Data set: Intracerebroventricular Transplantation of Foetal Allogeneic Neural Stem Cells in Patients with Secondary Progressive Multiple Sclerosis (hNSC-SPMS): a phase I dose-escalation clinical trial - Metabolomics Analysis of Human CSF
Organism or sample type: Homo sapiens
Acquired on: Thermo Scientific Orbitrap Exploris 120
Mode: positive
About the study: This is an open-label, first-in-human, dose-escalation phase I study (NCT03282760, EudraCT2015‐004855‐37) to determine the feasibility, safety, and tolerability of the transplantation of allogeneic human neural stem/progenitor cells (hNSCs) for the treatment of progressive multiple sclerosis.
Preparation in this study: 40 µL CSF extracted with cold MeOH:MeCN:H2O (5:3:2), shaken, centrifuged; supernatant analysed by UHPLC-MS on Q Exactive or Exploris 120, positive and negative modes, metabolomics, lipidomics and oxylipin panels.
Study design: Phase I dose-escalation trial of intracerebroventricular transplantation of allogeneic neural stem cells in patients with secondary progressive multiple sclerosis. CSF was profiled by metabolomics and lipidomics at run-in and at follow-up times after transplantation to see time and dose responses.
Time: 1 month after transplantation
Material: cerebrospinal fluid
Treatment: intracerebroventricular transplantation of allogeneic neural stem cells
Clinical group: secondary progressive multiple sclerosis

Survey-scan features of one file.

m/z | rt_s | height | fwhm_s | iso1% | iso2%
445.1202 | 199 | 1.5e7 | 2 | 30 | 22
355.0700 | 199 | 5.9e6 | 2 | 23 | 17
611.1687 | 199 | 4.8e6 | 3 | 59 | 35
224.0633 | 199 | 4.1e6 | 2 | 6 | 8
701.1381 | 199 | 4.0e6 | 3 | 61 | -
656.2266 | 199 | 3.9e6 | 3 | 52 | -
655.1326 | 199 | 3.5e6 | 3 | 55 | -
577.1268 | 199 | 2.7e6 | 1 | 54 | 33
248.0590 | 199 | 1.9e6 | 2 | - | -
389.1120 | 199 | 1.6e6 | 2 | 27 | 18
403.2328 | 199 | 1.5e6 | 1 | - | -
519.1390 | 199 | 1.5e6 | 1 | - | -
241.0743 | 199 | 1.5e6 | 2 | - | -
463.1308 | 199 | 1.4e6 | 2 | - | -
297.0825 | 199 | 1.4e6 | 2 | - | -
654.2105 | 199 | 1.3e6 | 1 | 43 | -
595.1381 | 199 | 9.3e5 | 1 | 32 | -
628.1955 | 199 | 1.0e8 | 3 | 57 | 37
649.1246 | 200 | 1.6e6 | 3 | - | -
657.1297 | 200 | 1.6e6 | 3 | - | -
703.1355 | 200 | 1.5e6 | 3 | 47 | 11
658.2236 | 200 | 1.4e6 | 3 | 43 | -
780.1911 | 201 | 8.0e5 | 1 | 72 | 47
785.1465 | 201 | 4.2e6 | 2 | 67 | 52
381.2976 | 203 | 1.4e6 | 2 | 21 | 2
359.3157 | 203 | 1.7e6 | 2 | - | -
783.1674 | 204 | 8.0e6 | 1 | 72 | 57
778.2122 | 204 | 2.3e6 | 1 | 67 | 47
559.1317 | 205 | 2.0e6 | 21 | 47 | 28
485.1128 | 205 | 9.2e5 | 21 | 32 | -
707.1695 | 205 | 1.2e6 | 2 | 64 | 47
858.1867 | 207 | 4.1e6 | 6 | - | -
675.4235 | 207 | 1.2e6 | 3 | 43 | 9
670.4683 | 207 | 8.7e5 | 3 | 46 | 11
852.2308 | 207 | 2.4e6 | 5 | - | -
854.2294 | 207 | 1.4e6 | 5 | 53 | 22
762.1808 | 208 | 9.5e5 | 3 | 63 | 50
857.1861 | 208 | 5.2e6 | 6 | - | -
859.1848 | 208 | 3.3e6 | 6 | 50 | -
853.2315 | 208 | 1.9e6 | 5 | - | -
